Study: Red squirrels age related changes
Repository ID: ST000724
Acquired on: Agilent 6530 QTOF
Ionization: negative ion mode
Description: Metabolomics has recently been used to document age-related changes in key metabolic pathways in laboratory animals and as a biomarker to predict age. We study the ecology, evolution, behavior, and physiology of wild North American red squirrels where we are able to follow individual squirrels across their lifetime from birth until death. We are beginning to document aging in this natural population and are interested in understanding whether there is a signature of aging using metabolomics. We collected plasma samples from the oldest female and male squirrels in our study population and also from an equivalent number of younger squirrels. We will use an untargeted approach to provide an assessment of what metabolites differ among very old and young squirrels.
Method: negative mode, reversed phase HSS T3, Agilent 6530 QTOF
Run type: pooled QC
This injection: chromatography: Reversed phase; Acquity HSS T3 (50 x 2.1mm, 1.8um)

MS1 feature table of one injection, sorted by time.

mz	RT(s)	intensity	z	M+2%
229.144	880	2.2e3	-	-
429.210	880	1.4e3	-	-
242.945	881	1.7e3	-	-
363.203	881	1.3e3	-	-
451.197	881	7.7e3	1	8
221.843	885	1.5e3	-	-
527.250	886	2.9e3	1	-
221.081	888	7.7e3	1	-
387.201	888	2.3e3	1	-
134.870	889	1.5e3	-	-
451.198	890	3.6e3	-	-
413.170	890	1.6e3	-	-
207.928	891	1.5e3	-	-
579.240	891	1.3e3	1	-
525.237	891	5.7e3	1	-
441.176	892	1.4e3	-	-
491.230	892	2.5e3	1	-
653.354	893	3.7e3	1	11
219.847	893	2.2e3	-	-
190.928	894	2.1e3	-	-
102.956	895	1.9e3	-	-
242.944	896	1.4e3	-	-
233.092	897	1.3e3	-	-
413.165	898	2.6e3	-	-
467.193	899	2.0e3	1	-
242.946	899	1.5e3	-	-
171.102	899	4.5e3	-	-
387.202	901	4.7e3	1	-
579.242	901	1.5e3	1	-
253.143	902	1.3e3	-	-
383.115	903	4.2e3	1	-
197.118	904	1.8e3	-	-
345.157	904	1.7e3	-	-
525.244	905	2.3e3	1	-
134.890	905	1.3e3	-	-
523.224	905	2.1e3	1	-
237.110	905	1.6e3	-	-
226.145	907	2.1e3	-	-
581.260	908	1.9e3	1	-
207.931	909	1.6e3	-	-
361.202	909	1.4e3	-	-
215.869	910	2.3e3	-	-
673.308	911	1.5e3	1	-
267.848	911	1.4e3	-	-
493.245	911	2.4e3	1	-
427.195	911	2.1e3	1	-
217.865	911	1.7e3	-	-
251.096	912	6.6e3	1	-
345.166	912	4.0e3	1	-
287.103	912	5.2e3	1	-
389.987	912	3.2e3	-	-
167.143	912	2.0e3	-	-
549.264	912	1.7e3	1	-
481.276	913	4.9e3	1	-
162.839	913	4.6e3	-	-
265.121	913	4.3e3	1	42
354.009	913	3.7e3	1	60
359.102	913	3.1e3	1	-
459.296	913	2.8e3	1	-
391.984	913	2.6e3	1	45
374.067	913	1.8e3	-	-
355.088	913	1.5e3	-	-
305.160	913	1.4e3	-	-
160.842	913	5.6e3	-	-
129.092	913	4.9e3	1	-
365.120	913	3.5e3	1	-
359.184	913	3.1e3	1	-
325.133	913	2.3e3	-	-
355.092	913	1.8e3	-	-
289.104	914	2.3e3	1	-
164.836	914	2.0e3	-	-
509.239	915	8.5e3	1	-
265.851	915	2.0e3	-	-
221.118	916	5.4e3	1	-
187.134	916	1.8e3	-	-
441.177	917	1.7e3	1	-
512.260	918	1.3e3	-	-
360.239	919	5.2e3	1	-
193.088	919	3.1e3	-	-
291.156	919	1.7e3	-	-
523.226	920	2.3e3	1	-
207.931	921	1.4e3	-	-
242.946	921	1.4e3	-	-
329.161	922	4.6e3	1	-
409.222	926	2.1e3	1	-
399.193	927	2.0e3	1	42
199.134	927	1.8e3	-	-
689.303	929	3.3e3	1	14
207.930	929	1.4e3	-	-
163.897	929	1.3e3	-	-
521.202	929	1.3e3	-	-
510.251	930	4.0e3	-	-
269.139	930	1.8e3	-	-
129.128	932	1.7e3	-	-
305.160	934	2.6e3	-	-
271.154	934	1.8e3	1	-
381.184	936	1.8e3	-	-
581.257	936	1.4e3	1	-
515.278	936	1.3e3	-	-
391.212	937	3.8e3	1	-
180.973	937	2.3e3	-	-
173.118	937	6.4e3	1	-
253.109	937	1.5e3	-	-
313.120	938	1.7e3	-	-
229.143	938	2.2e3	-	-
667.332	939	1.3e3	1	-
359.186	940	2.2e3	-	-
523.253	940	1.8e3	1	-
207.931	942	1.5e3	-	-
227.128	943	4.7e3	1	-
533.238	943	1.4e3	-	-
391.197	944	1.3e3	-	-
255.823	944	2.8e3	-	-
547.220	944	1.7e3	1	-
357.155	945	2.5e3	1	-
271.835	945	1.4e3	-	-
514.283	946	7.7e3	1	15
441.177	946	4.4e3	1	-
453.213	946	3.0e3	1	-
134.890	946	1.7e3	-	-
313.119	948	4.3e3	1	-
242.943	948	1.9e3	-	-
401.215	948	1.8e3	1	-
387.202	948	1.7e3	-	-
207.931	949	1.4e3	-	-
291.066	950	6.5e3	1	-
411.239	950	1.4e3	-	-
102.956	951	2.2e3	-	-
497.271	951	1.3e3	-	-
317.160	951	2.8e3	1	-
429.197	952	1.8e3	-	-
187.133	954	5.1e3	1	-
272.168	954	1.7e3	1	-
134.865	955	1.8e3	-	-
535.252	955	1.4e3	-	-
275.092	955	1.4e3	-	-
509.240	955	6.0e3	1	-
253.144	955	5.7e3	1	-
273.076	957	1.3e3	-	-
134.890	957	1.6e3	-	-
221.843	957	1.4e3	-	-
453.213	958	4.5e3	1	-
429.202	959	1.5e3	-	-
687.287	959	1.6e3	1	-
242.176	960	8.5e3	1	-
689.302	960	2.4e3	1	-
685.272	961	1.3e3	-	-
530.279	961	3.1e3	1	-
226.144	961	2.5e3	-	-
377.215	961	1.5e3	-	-
511.255	962	7.6e3	-	-
377.220	962	1.5e3	-	-
331.156	962	2.5e3	-	-
167.106	963	1.8e3	-	-
243.077	963	5.1e3	1	32
221.096	963	2.0e3	-	-
167.108	963	1.4e3	-	-
371.244	963	1.3e3	1	-
497.275	964	8.7e3	1	-
329.161	964	5.7e3	1	-
315.076	964	1.7e3	-	-
393.225	964	1.7e3	-	-
321.094	964	1.4e3	-	-
469.207	965	5.2e3	1	9
507.224	965	2.3e3	-	-
235.925	966	1.4e3	-	-
401.218	969	1.6e3	-	-
545.203	970	3.9e3	1	9
242.948	970	1.5e3	-	-
257.176	971	6.4e3	1	-
533.237	972	5.2e3	1	-
529.302	972	1.9e3	-	-
565.262	972	2.1e3	1	-
427.197	973	7.4e3	1	20
515.286	974	1.6e3	1	-
669.278	975	1.5e3	1	-
507.226	975	2.1e3	1	-
493.244	975	1.4e3	1	-
495.259	977	2.1e3	1	-
242.946	977	1.8e3	-	-
401.217	977	3.4e3	1	-
345.228	977	2.2e3	-	-
248.961	978	1.4e3	-	-
146.937	978	1.3e3	-	-
271.834	978	1.4e3	-	-
134.893	978	1.3e3	-	-
207.931	979	1.6e3	-	-
491.301	981	7.8e3	1	9
242.947	982	1.7e3	-	-
217.865	982	1.6e3	-	-
571.216	983	1.4e3	-	-
689.303	984	3.1e3	1	-
775.679	984	2.3e3	1	-
509.245	985	3.5e3	1	-
209.834	986	1.7e3	-	-
259.816	986	1.3e3	-	-
497.275	988	1.4e3	-	-
431.193	989	2.0e3	-	-
493.244	989	3.9e3	1	-
242.944	990	1.7e3	-	-
523.217	991	4.2e3	1	-
535.255	991	2.2e3	1	-
513.189	991	1.9e3	-	-
187.133	992	6.7e3	1	-
271.836	992	1.3e3	-	-
415.198	993	2.7e3	-	-
275.167	994	3.0e3	1	-
331.177	996	1.3e3	-	-
530.279	996	3.5e3	1	19
427.196	997	3.8e3	1	15
242.946	997	1.9e3	-	-
514.285	997	3.4e3	-	-
431.176	997	1.4e3	-	-
248.963	998	1.3e3	-	-
413.217	999	1.5e3	-	-
415.197	1001	4.3e3	1	9
509.267	1001	1.9e3	-	-
321.169	1002	1.9e3	-	-
347.183	1002	1.5e3	-	-
646.322	1003	2.4e3	1	-
229.144	1004	4.6e3	1	-
207.931	1004	1.6e3	-	-
365.230	1004	1.3e3	-	-
239.129	1005	6.4e3	1	-
495.260	1005	2.7e3	-	-
399.231	1005	1.5e3	1	-
248.960	1006	1.4e3	-	-
347.173	1009	1.4e3	-	-
637.359	1009	5.5e3	1	11
345.229	1010	1.7e3	-	-
248.963	1010	1.4e3	-	-
547.219	1011	2.5e3	1	-
255.160	1012	7.8e3	1	-
257.175	1013	2.4e3	1	-
493.245	1014	2.9e3	1	-
333.206	1014	2.5e3	1	-
507.224	1014	1.7e3	1	-
455.229	1015	5.7e3	1	-
509.256	1015	3.5e3	-	-
653.353	1015	1.5e3	-	-
242.944	1016	1.7e3	-	-
514.283	1016	1.3e3	-	-
411.164	1020	7.3e3	1	-
401.137	1020	3.0e3	1	40
479.152	1020	1.7e3	-	-
379.155	1021	2.3e3	1	38
265.852	1021	1.7e3	-	-
687.359	1021	1.6e3	1	-
231.160	1022	1.4e3	-	-
279.867	1022	1.3e3	-	-
511.259	1022	2.6e3	-	-
347.173	1022	1.8e3	-	-
327.217	1022	1.5e3	-	-
277.109	1022	1.4e3	-	-
329.176	1023	2.8e3	-	-
242.948	1023	1.3e3	-	-
233.861	1024	1.4e3	-	-
187.874	1024	1.3e3	-	-
219.847	1024	1.8e3	-	-
335.222	1025	1.8e3	1	-
125.873	1025	1.4e3	-	-
407.280	1025	1.5e3	-	-
267.848	1026	1.4e3	-	-
498.288	1026	3.0e3	1	-
209.834	1026	1.8e3	-	-
285.206	1027	7.9e3	1	-
205.839	1027	5.2e3	-	-
495.260	1027	2.5e3	-	-
239.127	1027	2.4e3	1	-
413.217	1027	2.3e3	1	-
405.213	1027	1.6e3	1	-
215.869	1027	2.3e3	-	-
201.149	1028	3.0e3	-	-
242.946	1028	1.7e3	-	-
493.245	1029	2.7e3	1	-
207.836	1029	5.1e3	-	-
333.207	1030	2.3e3	1	-
507.226	1030	1.7e3	1	-
345.206	1031	1.3e3	-	-
330.237	1031	1.7e3	-	-
215.164	1033	2.1e3	-	-
402.249	1033	2.2e3	1	-
509.271	1034	3.3e3	1	-
426.067	1034	1.3e3	-	-
323.184	1034	4.5e3	1	-
496.270	1035	1.3e3	-	-
514.280	1037	4.0e3	-	-
319.176	1038	9.5e3	1	-
269.839	1038	1.8e3	-	-
201.889	1038	1.4e3	-	-
512.268	1039	9.5e3	1	-
331.187	1039	1.5e3	1	-
515.283	1039	1.4e3	1	-
477.249	1040	2.6e3	1	-
213.149	1041	2.5e3	-	-
347.185	1042	1.8e3	-	-
255.079	1042	1.5e3	-	-
495.260	1045	1.5e3	-	-
349.201	1045	1.5e3	-	-
497.275	1046	1.9e3	-	-
298.184	1046	3.2e3	1	-
175.021	1046	1.7e3	-	-
221.843	1046	1.6e3	-	-
359.171	1047	5.4e3	1	-
134.892	1047	2.2e3	-	-
177.165	1047	1.4e3	-	-
309.170	1048	9.1e3	1	-
644.308	1049	2.9e3	1	-
245.092	1050	4.8e3	-	-
247.088	1050	1.5e3	-	-
397.256	1050	1.5e3	-	-
323.110	1050	1.5e3	-	-
311.998	1050	1.4e3	-	-
255.121	1050	9.6e3	1	-
523.256	1050	2.0e3	1	21
141.128	1050	1.9e3	-	-
223.110	1050	1.8e3	-	-
317.091	1050	1.6e3	-	-
375.274	1050	1.5e3	-	-
247.090	1051	1.5e3	-	-
413.217	1051	1.4e3	-	-
207.929	1052	1.3e3	-	-
333.206	1053	1.8e3	-	-
391.233	1053	1.5e3	-	-
653.286	1053	1.4e3	-	-
415.232	1054	1.6e3	-	-
361.165	1055	1.4e3	-	-
239.164	1055	1.3e3	-	-
388.270	1056	4.0e3	1	-
355.211	1058	3.3e3	1	-
323.198	1058	3.0e3	1	31
345.180	1058	1.7e3	-	-
412.090	1059	1.6e3	1	60
469.227	1060	2.6e3	1	-
533.238	1061	2.0e3	1	-
146.937	1061	1.3e3	-	-
533.243	1062	2.2e3	1	-
463.235	1062	2.1e3	1	-
134.865	1062	1.6e3	-	-
511.258	1062	4.6e3	1	25
242.947	1062	1.6e3	-	-
525.271	1063	3.5e3	-	-
498.289	1063	2.3e3	1	-
207.933	1063	1.3e3	-	-
229.144	1064	2.4e3	-	-
495.260	1065	9.5e3	1	12
271.834	1066	2.0e3	-	-
217.865	1066	1.8e3	-	-
309.171	1067	3.4e3	1	-
249.149	1067	2.1e3	1	-
563.250	1067	1.5e3	-	-
491.229	1068	1.9e3	1	-
331.192	1068	1.4e3	-	-
233.860	1069	1.5e3	-	-
351.218	1070	1.8e3	1	-
243.160	1070	1.3e3	-	-
293.176	1070	5.1e3	1	-
514.284	1070	2.1e3	-	-
525.271	1071	8.8e3	1	14
219.848	1071	2.0e3	-	-
491.300	1071	5.2e3	1	-
493.246	1071	1.8e3	1	-
333.207	1072	1.7e3	-	-
653.353	1073	2.7e3	1	13
248.961	1073	1.6e3	-	-
590.319	1074	1.3e3	1	-
495.259	1075	4.8e3	-	-
329.233	1075	1.7e3	1	-
306.078	1075	1.4e3	-	-
269.839	1076	1.8e3	-	-
559.219	1076	5.5e3	1	9
221.842	1077	1.4e3	-	-
134.892	1078	2.3e3	-	-
511.262	1078	1.9e3	-	-
233.862	1078	1.3e3	-	-
233.121	1078	2.5e3	-	-
403.248	1078	1.8e3	-	-
342.210	1079	1.6e3	-	-
627.374	1080	3.0e3	1	-
551.323	1081	9.3e3	1	8
527.286	1081	8.4e3	1	9
541.335	1082	6.1e3	1	-
531.307	1082	1.6e3	-	-
513.271	1083	2.1e3	1	-
350.104	1084	1.7e3	-	-
673.308	1086	4.4e3	1	9
134.865	1086	1.4e3	-	-
564.338	1087	2.6e3	1	-
327.217	1087	2.3e3	-	-
243.160	1088	5.5e3	1	-
259.191	1088	2.2e3	-	-
349.201	1088	1.5e3	-	-
265.853	1089	1.5e3	-	-
257.176	1089	3.8e3	-	-
344.154	1090	1.7e3	-	-
329.232	1090	1.5e3	1	-
497.277	1090	1.4e3	-	-
288.620	1091	1.3e3	-	-
496.273	1092	2.9e3	-	-
201.149	1092	1.3e3	-	-
